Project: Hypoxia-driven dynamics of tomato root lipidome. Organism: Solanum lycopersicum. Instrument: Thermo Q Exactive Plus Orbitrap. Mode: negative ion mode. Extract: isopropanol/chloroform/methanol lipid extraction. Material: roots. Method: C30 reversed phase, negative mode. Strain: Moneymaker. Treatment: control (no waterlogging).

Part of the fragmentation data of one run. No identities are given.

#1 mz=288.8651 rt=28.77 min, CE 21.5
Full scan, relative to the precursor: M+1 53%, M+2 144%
• '112.9842': 2
• '162.8872': 11
• '195.0742': 1
• '216.8067': 1
• '256.8750': 100
• '256.8970': 1
• '257.8756': 2
• '288.8649': 3

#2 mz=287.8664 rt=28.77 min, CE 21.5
• '112.9840': 1
• '161.8885': 11
• '255.8762': 100
• '255.9039': 2
• '265.2589': 1
• '287.8669': 4

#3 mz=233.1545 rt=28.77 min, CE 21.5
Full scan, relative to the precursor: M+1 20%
• '100.9244': 1
• '112.9842': 9
• '116.9199': 1
• '138.9988': 28
• '144.9511': 2
• '157.8837': 2
• '159.8932': 2
• '176.9412': 2
• '188.9417': 8
• '200.8658': 3
• '200.9393': 5
• '201.8629': 2
• '201.9401': 5
• '233.1526': 100

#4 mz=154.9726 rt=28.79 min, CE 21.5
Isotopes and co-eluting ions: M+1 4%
• '58.9900': 11
• '60.9856': 28
• '68.9943': 19
• '101.0370': 2
• '112.9842': 100
• '154.9728': 3

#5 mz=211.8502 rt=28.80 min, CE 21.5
• '118.9230': 6
• '167.1069': 1
• '174.8811': 1
• '176.8805': 1
• '179.8585': 100
• '180.8584': 51
• '211.8485': 13

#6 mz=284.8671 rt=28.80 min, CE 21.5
• '112.9839': 5
• '158.8892': 10
• '189.9281': 1
• '252.8770': 100
• '284.8674': 4

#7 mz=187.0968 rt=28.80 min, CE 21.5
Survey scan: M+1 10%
• '57.9742': 4
• '59.0125': 4
• '99.9244': 8
• '100.9325': 3
• '115.9196': 6
• '116.9269': 4
• '125.0598': 4
• '125.0959': 50
• '142.8971': 39
• '143.8978': 63
• '158.8922': 70
• '159.8929': 91
• '175.9408': 3
• '187.0970': 100

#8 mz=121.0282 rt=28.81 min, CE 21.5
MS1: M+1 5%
• '77.0261': 3
• '121.0282': 100

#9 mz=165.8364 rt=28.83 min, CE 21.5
• '57.9744': 10
• '134.0056': 16
• '165.8363': 100

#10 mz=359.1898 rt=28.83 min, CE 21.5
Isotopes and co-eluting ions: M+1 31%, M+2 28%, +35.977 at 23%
• '51.0206': 14
• '61.5501': 17
• '70.1341': 41
• '70.1384': 100
• '112.9843': 52
• '124.2123': 15
• '233.1658': 32

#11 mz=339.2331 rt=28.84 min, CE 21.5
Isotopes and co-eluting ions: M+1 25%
• '163.1115': 4
• '339.2329': 100

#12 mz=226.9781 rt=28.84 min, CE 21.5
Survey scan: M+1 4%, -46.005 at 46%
• '68.9943': 8
• '112.9842': 100

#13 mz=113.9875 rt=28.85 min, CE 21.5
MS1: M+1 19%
• '57.0331': 5
• '59.0487': 6
• '68.9942': 100
• '69.9976': 85
• '97.9299': 4
• '113.9876': 16

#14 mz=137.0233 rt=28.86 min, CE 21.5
• '93.0331': 100
• '108.0203': 14
• '120.9298': 8
• '137.0235': 91

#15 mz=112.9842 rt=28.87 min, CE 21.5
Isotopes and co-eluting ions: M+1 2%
• '59.0487': 2
• '68.9942': 100
• '112.9843': 10

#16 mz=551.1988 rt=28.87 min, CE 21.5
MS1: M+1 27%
• '68.9942': 10
• '112.9842': 100

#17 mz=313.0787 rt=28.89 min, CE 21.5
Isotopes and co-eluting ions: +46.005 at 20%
• '70.0656': 2
• '70.0696': 9
• '74.9891': 2
• '75.0072': 11
• '91.0206': 100
• '91.0501': 1
• '92.9998': 2
• '112.9841': 1
• '151.1293': 1
• '160.2058': 1
• '255.2331': 2
• '297.0466': 6

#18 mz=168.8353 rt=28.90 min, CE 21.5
• '97.0645': 1
• '103.1027': 1
• '125.0595': 1
• '125.0959': 5
• '134.8639': 1
• '168.8353': 100

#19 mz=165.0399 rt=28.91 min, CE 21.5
• '57.9743': 7
• '70.9930': 33
• '112.9842': 10
• '121.0282': 67
• '134.0057': 17
• '149.0084': 100
• '165.0400': 59

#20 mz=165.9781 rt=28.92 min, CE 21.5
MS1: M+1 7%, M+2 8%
• '57.9745': 1
• '134.0058': 1
• '165.9781': 100

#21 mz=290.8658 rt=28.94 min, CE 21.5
• '112.9844': 5
• '164.8880': 12
• '258.8758': 100
• '290.8660': 3

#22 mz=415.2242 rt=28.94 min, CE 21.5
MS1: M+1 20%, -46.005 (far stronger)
• '71.0278': 100
• '112.9843': 36
• '127.0329': 23
• '181.0268': 23

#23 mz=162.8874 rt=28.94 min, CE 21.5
• '65.0979': 24
• '71.0812': 100
• '106.8700': 22
• '118.9913': 89
• '119.0489': 84

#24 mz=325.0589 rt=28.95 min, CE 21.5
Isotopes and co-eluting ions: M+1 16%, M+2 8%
• '161.0171': 1
• '162.0247': 31
• '163.0325': 16
• '325.0588': 100

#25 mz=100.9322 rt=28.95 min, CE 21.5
• '57.0329': 4
• '70.0122': 2
• '70.0185': 16
• '78.0145': 1
• '100.9322': 100

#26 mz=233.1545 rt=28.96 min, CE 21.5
• '83.0488': 2
• '100.9243': 1
• '112.9843': 9
• '137.0030': 2
• '138.9988': 25
• '158.9307': 1
• '159.8931': 2
• '176.9416': 1
• '188.9424': 5
• '200.8657': 3
• '200.9399': 5
• '201.8646': 2
• '201.9397': 5
• '233.1527': 100

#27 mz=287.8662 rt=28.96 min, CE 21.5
• '112.9842': 2
• '161.8887': 10
• '255.8761': 100
• '255.9042': 2
• '287.8660': 3

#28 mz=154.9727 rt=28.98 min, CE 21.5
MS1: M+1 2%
• '58.9900': 11
• '60.9856': 29
• '68.9943': 19
• '101.0370': 2
• '112.9842': 100
• '154.9731': 2

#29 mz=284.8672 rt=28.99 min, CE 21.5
• '112.9841': 5
• '128.1156': 1
• '158.8893': 9
• '252.8770': 100
• '284.8673': 2

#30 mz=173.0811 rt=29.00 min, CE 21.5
• '59.0122': 7
• '76.9573': 11
• '78.9530': 13
• '100.9659': 8
• '111.0802': 54
• '112.9840': 26
• '116.9273': 7
• '127.1116': 7
• '129.0542': 6
• '129.0908': 7
• '129.8780': 17
• '136.8620': 6
• '156.8942': 6
• '173.0810': 100

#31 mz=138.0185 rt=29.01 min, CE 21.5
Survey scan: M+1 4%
• '85.9723': 1
• '95.0491': 1
• '96.9587': 3
• '108.0202': 11
• '138.0184': 100

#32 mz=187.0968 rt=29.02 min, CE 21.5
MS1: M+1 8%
• '57.9742': 3
• '99.9244': 9
• '100.9322': 5
• '115.9193': 8
• '116.9270': 5
• '125.0599': 3
• '125.0958': 52
• '126.0992': 4
• '142.8971': 37
• '143.8978': 47
• '158.8919': 66
• '159.8929': 70
• '175.9399': 2
• '187.0969': 100

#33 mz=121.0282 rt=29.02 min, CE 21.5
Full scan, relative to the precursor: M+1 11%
• '87.8619': 3
• '101.9364': 3
• '114.0760': 3
• '121.0282': 100

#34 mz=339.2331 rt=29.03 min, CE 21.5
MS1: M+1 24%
• '163.1114': 4
• '339.2329': 100

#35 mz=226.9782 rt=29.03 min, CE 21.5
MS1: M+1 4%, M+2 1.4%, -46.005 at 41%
• '68.9942': 8
• '70.0115': 3
• '112.9842': 100

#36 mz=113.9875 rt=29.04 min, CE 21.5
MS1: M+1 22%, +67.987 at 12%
• '57.0331': 2
• '59.0488': 5
• '68.9943': 100
• '69.9976': 80
• '97.9298': 5
• '113.9876': 19

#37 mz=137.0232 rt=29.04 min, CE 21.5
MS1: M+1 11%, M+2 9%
• '93.0331': 100
• '108.0202': 17
• '137.0234': 93

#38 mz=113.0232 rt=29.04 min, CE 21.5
• '59.0487': 2
• '68.9942': 100

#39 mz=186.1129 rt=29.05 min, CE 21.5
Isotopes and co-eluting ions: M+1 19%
• '115.9191': 3
• '118.9250': 2
• '125.0959': 57
• '131.0588': 3
• '139.8883': 5
• '142.8970': 30
• '158.8920': 53
• '186.1127': 100

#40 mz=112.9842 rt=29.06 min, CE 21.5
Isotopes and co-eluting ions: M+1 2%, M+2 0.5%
• '59.0487': 2
• '68.9942': 100
• '112.9842': 10

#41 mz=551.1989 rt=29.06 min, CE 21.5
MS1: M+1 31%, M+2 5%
• '68.9943': 11
• '112.9842': 100

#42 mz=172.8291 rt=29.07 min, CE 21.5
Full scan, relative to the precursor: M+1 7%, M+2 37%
• '57.0329': 1
• '59.0123': 1
• '76.9575': 1
• '78.9530': 3
• '100.9661': 1
• '111.0802': 8
• '112.9842': 3
• '127.1113': 1
• '128.8804': 1
• '129.0544': 1
• '129.8777': 1
• '155.0696': 1
• '156.8941': 1
• '172.8298': 100

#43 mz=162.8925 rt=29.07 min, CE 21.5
• '50.0737': 1
• '58.9694': 1
• '62.9840': 1
• '118.9913': 4
• '119.0489': 3
• '119.0576': 1
• '128.9000': 1
• '162.8927': 100

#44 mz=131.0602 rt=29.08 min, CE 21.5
• '74.9242': 2
• '85.0644': 7
• '87.0436': 18
• '99.9247': 3
• '113.9250': 12
• '131.0603': 100

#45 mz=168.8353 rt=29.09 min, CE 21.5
• '97.0642': 1
• '100.9661': 2
• '125.0593': 1
• '125.0959': 9
• '134.8642': 2
• '168.8352': 100

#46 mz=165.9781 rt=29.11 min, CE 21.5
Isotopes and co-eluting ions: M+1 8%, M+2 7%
• '57.9745': 1
• '134.0058': 1
• '165.9781': 100

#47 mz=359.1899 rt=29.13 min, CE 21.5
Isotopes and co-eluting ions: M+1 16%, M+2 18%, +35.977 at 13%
• '66.0957': 26
• '112.9842': 82
• '138.9811': 26
• '233.1655': 100
• '264.9678': 38
• '302.1208': 36

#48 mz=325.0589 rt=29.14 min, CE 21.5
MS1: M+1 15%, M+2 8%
• '161.0171': 1
• '162.0246': 30
• '163.0324': 16
• '325.0587': 100

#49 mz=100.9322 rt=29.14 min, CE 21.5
• '57.0331': 3
• '68.0922': 2
• '100.9321': 100

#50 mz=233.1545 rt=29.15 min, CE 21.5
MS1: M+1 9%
• '100.9244': 2
• '112.9842': 11
• '137.0031': 3
• '138.9987': 29
• '157.8842': 1
• '159.8931': 1
• '176.9407': 1
• '187.9419': 1
• '188.9415': 6
• '200.8656': 4
• '200.9397': 6
• '201.8641': 3
• '201.9397': 5
• '233.1552': 100

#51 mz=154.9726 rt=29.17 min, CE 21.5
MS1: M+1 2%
• '58.9899': 12
• '60.9856': 28
• '68.9942': 17
• '101.0370': 2
• '112.9842': 100
• '154.9729': 3

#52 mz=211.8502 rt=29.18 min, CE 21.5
• '118.9229': 3
• '167.1076': 1
• '176.8802': 2
• '177.8799': 1
• '179.8582': 100
• '180.8584': 49
• '211.8485': 17

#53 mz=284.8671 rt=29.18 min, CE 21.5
• '56.9771': 1
• '112.9844': 4
• '158.8895': 11
• '194.8068': 1
• '218.9093': 1
• '223.1727': 1
• '232.1008': 1
• '252.8769': 100
• '284.8687': 4

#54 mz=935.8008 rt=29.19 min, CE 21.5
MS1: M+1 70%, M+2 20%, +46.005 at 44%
• '81.0010': 1
• '92.8632': 1
• '103.9814': 6
• '147.0544': 1
• '162.0247': 1
• '163.0325': 7
• '206.9339': 1
• '257.0927': 1
• '907.8024': 2
• '935.8005': 100

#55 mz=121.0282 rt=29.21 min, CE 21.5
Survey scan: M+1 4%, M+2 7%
• '61.0407': 3
• '121.0282': 100

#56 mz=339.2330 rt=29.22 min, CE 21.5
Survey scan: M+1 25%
• '163.1115': 4
• '339.2330': 100

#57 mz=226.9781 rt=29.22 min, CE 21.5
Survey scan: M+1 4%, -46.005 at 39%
• '68.9942': 8
• '112.9842': 100

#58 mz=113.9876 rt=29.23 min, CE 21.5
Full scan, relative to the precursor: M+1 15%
• '57.0330': 3
• '59.0487': 3
• '68.9943': 100
• '69.9976': 86
• '71.0123': 3
• '85.9940': 2
• '113.9875': 17

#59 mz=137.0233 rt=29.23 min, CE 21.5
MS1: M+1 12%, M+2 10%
• '76.0436': 4
• '93.0331': 100
• '108.0203': 16
• '120.9294': 6
• '137.0234': 88

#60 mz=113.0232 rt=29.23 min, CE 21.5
• '59.0487': 2
• '68.9942': 100

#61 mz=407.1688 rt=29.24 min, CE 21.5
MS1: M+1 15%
• '52.1349': 3
• '68.9940': 5
• '71.1588': 17
• '112.9842': 100
• '183.4625': 3
• '356.4714': 4
• '370.0661': 4

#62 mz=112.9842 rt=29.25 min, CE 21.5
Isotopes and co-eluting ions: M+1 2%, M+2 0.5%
• '59.0488': 2
• '68.9942': 100
• '112.9842': 11

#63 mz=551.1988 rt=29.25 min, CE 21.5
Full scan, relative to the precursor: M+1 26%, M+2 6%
• '68.9942': 10
• '112.9842': 100

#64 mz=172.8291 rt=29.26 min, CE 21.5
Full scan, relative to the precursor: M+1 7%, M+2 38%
• '59.0122': 1
• '76.9575': 2
• '78.9530': 2
• '100.9662': 2
• '111.0802': 9
• '112.0909': 1
• '112.9842': 5
• '121.0151': 1
• '127.1110': 1
• '129.0909': 1
• '129.8778': 1
• '154.9467': 1
• '156.8934': 1
• '172.8299': 100

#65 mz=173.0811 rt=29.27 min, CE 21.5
• '59.0122': 9
• '70.9081': 11
• '70.9122': 8
• '76.9573': 11
• '78.9531': 17
• '99.9241': 6
• '100.9661': 5
• '111.0802': 48
• '112.9842': 20
• '129.0539': 5
• '129.0909': 6
• '129.8778': 12
• '155.8862': 5
• '173.0811': 100

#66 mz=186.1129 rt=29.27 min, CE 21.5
• '51.0704': 2
• '57.8883': 2
• '57.9741': 3
• '91.0635': 2
• '99.9244': 4
• '108.8903': 2
• '115.9189': 4
• '125.0593': 3
• '125.0959': 53
• '127.8883': 4
• '139.8879': 3
• '142.8970': 26
• '158.8918': 36
• '186.1127': 100

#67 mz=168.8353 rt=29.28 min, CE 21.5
• '66.0730': 1
• '71.0485': 1
• '97.0645': 1
• '100.9661': 2
• '125.0594': 2
• '125.0959': 10
• '132.8670': 1
• '134.8642': 3
• '168.8353': 100

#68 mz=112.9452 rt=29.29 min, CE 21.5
• '59.0488': 2
• '68.9942': 100

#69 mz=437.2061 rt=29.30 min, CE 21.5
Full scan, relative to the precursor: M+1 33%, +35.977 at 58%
• '50.6369': 3
• '68.9942': 7
• '71.1345': 9
• '71.1393': 6
• '71.1425': 4
• '91.5632': 2
• '106.4664': 3
• '112.9842': 100
• '131.4537': 3
• '195.4016': 3
• '204.6029': 3
• '231.4284': 2
• '275.5113': 3

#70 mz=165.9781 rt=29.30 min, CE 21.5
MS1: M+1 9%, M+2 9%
• '57.9745': 1
• '134.0057': 1
• '165.9781': 100

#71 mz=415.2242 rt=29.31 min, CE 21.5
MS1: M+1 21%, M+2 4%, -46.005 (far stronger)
• '62.1950': 10
• '67.9054': 10
• '69.7596': 100
• '69.7638': 19
• '112.9841': 14
• '117.8365': 10

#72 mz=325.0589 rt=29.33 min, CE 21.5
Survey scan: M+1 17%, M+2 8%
• '161.0172': 1
• '162.0247': 33
• '163.0324': 16
• '261.1145': 1
• '325.0588': 100

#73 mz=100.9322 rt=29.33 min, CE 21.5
• '57.0329': 3
• '91.1153': 2
• '92.0705': 2
• '100.9322': 100

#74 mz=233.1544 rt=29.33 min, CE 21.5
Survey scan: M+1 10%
• '67.9119': 1
• '83.0487': 2
• '112.9841': 8
• '137.0031': 2
• '138.9988': 26
• '158.8907': 1
• '159.8923': 1
• '176.9410': 1
• '188.9417': 5
• '200.8653': 4
• '200.9390': 5
• '201.8637': 2
• '201.9398': 6
• '233.1527': 100

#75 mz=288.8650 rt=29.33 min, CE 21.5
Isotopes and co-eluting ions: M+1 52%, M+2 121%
• '52.9842': 1
• '112.9843': 3
• '162.8873': 10
• '256.8749': 100
• '266.7028': 1
• '288.8659': 2

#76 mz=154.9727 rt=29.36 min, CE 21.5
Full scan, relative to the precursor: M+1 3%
• '58.9900': 10
• '60.9856': 27
• '68.9942': 18
• '101.0370': 2
• '112.9842': 100
• '154.9729': 3

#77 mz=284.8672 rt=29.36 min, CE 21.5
• '60.8875': 1
• '112.9843': 3
• '158.8894': 10
• '242.7777': 1
• '252.8770': 100
• '252.9158': 2
• '284.8670': 3

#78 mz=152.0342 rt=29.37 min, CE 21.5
• '106.9120': 2
• '108.0440': 3
• '112.9843': 4
• '120.8957': 4
• '122.0362': 4
• '152.0342': 100

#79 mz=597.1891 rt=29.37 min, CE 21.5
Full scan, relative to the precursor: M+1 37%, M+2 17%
• '71.0283': 24
• '91.0205': 7
• '100.9322': 20
• '112.9842': 13
• '115.9194': 57
• '123.0390': 5
• '158.9744': 100
• '213.0967': 5
• '321.6517': 5
• '400.4463': 6

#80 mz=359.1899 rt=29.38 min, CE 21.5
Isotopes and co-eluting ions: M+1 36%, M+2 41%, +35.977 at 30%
• '62.0220': 29
• '80.9666': 27
• '112.9841': 100
• '233.1654': 93
• '291.6974': 30

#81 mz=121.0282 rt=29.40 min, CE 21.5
• '83.9423': 3
• '94.0281': 4
• '121.0282': 100

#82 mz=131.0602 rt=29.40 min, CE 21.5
• '85.0644': 5
• '87.0437': 16
• '99.9244': 4
• '113.9251': 6
• '131.0603': 100

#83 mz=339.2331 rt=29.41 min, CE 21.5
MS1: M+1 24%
• '163.1116': 4
• '339.2330': 100

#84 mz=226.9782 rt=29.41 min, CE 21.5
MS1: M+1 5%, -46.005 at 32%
• '68.9943': 7
• '112.9842': 100

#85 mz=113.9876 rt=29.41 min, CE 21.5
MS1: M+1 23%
• '51.9210': 2
• '57.0330': 5
• '59.0488': 6
• '68.9942': 100
• '69.9976': 86
• '97.9299': 5
• '113.9877': 16

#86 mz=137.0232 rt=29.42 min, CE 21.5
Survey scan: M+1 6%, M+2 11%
• '93.0331': 100
• '93.9488': 5
• '108.0199': 10
• '120.9293': 8
• '137.0233': 81

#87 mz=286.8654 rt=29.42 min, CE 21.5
• '71.0312': 2
• '112.9840': 8
• '160.8873': 9
• '254.8754': 100
• '255.8762': 4
• '286.8655': 2

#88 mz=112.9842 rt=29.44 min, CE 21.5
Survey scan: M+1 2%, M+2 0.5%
• '59.0487': 2
• '68.9943': 100
• '112.9843': 9

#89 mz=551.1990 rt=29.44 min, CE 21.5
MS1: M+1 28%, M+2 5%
• '68.9942': 10
• '112.9842': 100

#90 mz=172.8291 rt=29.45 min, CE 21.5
• '57.0329': 1
• '59.0123': 2
• '76.9575': 2
• '78.9530': 2
• '100.9661': 2
• '111.0803': 12
• '112.9845': 5
• '115.0866': 1
• '127.1116': 2
• '129.0909': 1
• '129.8780': 1
• '155.8872': 1
• '156.8937': 1
• '172.8298': 100

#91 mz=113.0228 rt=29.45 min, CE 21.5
• '57.0331': 1
• '59.0487': 2
• '68.9943': 100
